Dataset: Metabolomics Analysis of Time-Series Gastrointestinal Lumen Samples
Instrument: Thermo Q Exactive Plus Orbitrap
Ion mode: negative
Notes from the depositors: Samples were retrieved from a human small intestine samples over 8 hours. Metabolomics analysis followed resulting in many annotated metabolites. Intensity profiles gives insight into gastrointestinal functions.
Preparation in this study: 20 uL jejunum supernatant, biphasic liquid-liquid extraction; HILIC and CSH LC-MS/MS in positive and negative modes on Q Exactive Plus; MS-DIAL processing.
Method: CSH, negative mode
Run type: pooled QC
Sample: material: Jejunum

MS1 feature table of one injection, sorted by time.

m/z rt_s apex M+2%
210.930 313 4.5e5 -
209.933 314 1.1e5 -
171.138 314 1.7e5 -
288.908 315 2.9e5 -
374.893 315 1.6e5 -
484.329 315 1.7e5 -
268.900 315 1.4e5 -
804.574 315 1.4e5 -
208.934 315 8.1e5 -
904.617 315 5.7e5 26
445.220 315 4.5e5 -
596.480 315 1.9e5 -
297.997 315 1.7e5 -
409.243 315 1.7e5 -
334.106 315 1.4e5 -
508.371 315 1.2e5 -
559.306 316 1.1e5 -
265.147 317 1.1e5 -
212.021 317 5.6e5 -
137.026 317 1.7e5 -
924.595 317 1.1e5 -
286.911 318 4.3e5 -
426.931 318 1.2e5 -
276.942 318 1.3e5 -
352.928 318 1.1e5 -
211.928 319 1.1e5 -
212.926 319 2.8e5 -
211.226 319 2.7e5 -
292.890 320 2.5e5 -
344.929 320 1.2e5 -
582.509 320 1.1e5 -
910.628 321 1.8e5 -
137.026 321 1.6e5 -
489.394 321 1.4e5 -
558.464 321 4.6e5 -
588.475 321 3.2e5 -
778.559 321 2.4e5 -
135.034 321 2.4e5 -
213.136 322 1.5e5 -
798.600 322 2.3e5 -
137.026 322 1.7e5 -
862.607 322 4.6e5 23
269.248 322 1.5e5 -
404.896 322 1.4e5 -
905.620 322 1.3e5 -
382.914 322 1.2e5 -
212.052 323 2.0e5 -
420.322 323 1.2e5 -
492.361 324 8.0e5 -
381.373 324 4.0e5 -
230.048 324 2.0e5 -
316.103 324 1.6e5 -
434.337 324 1.4e5 -
533.405 324 1.1e5 -
212.133 324 9.8e5 -
449.311 324 3.5e5 -
284.267 324 1.8e5 -
403.305 324 1.4e5 -
344.134 324 1.8e5 -
226.090 324 1.3e5 -
559.472 325 6.9e5 -
210.058 325 2.4e5 -
298.129 325 2.4e5 -
446.355 325 1.3e5 -
294.178 325 1.3e5 -
256.082 325 1.2e5 -
269.088 325 1.1e5 -
127.000 325 8.7e5 -
577.413 325 2.0e5 -
359.153 325 1.4e5 -
121.028 325 1.3e5 -
378.275 326 3.5e5 -
493.358 326 1.8e5 -
440.948 326 1.5e5 -
213.133 326 1.3e5 -
325.183 326 2.9e5 -
220.019 326 1.6e5 -
300.911 326 1.3e5 -
619.460 327 1.4e5 -
336.963 327 1.1e5 -
373.009 327 1.5e5 -
212.020 327 1.1e6 -
127.000 327 8.3e5 -
116.971 328 1.8e5 -
288.908 328 2.2e5 -
212.048 329 1.7e5 -
447.217 329 1.5e5 -
215.081 329 1.2e5 -
1173.758 330 3.8e5 -
159.974 330 2.0e5 -
649.459 330 1.3e5 -
135.034 330 2.7e5 -
414.886 330 1.7e5 -
358.945 330 1.6e5 -
463.375 330 1.4e5 -
477.360 330 1.3e5 -
218.005 330 2.2e5 -
1212.754 330 1.3e5 -
467.364 330 1.3e5 -
516.404 331 4.4e5 -
